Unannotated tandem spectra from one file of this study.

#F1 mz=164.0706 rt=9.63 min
77.0320 5
91.0539 7
93.0681 5
103.0538 32
119.0711 5
120.0797 100
121.0841 11
128.0494 56
129.0502 7
146.0602 43
147.0631 6
147.9997 6
164.0704 17
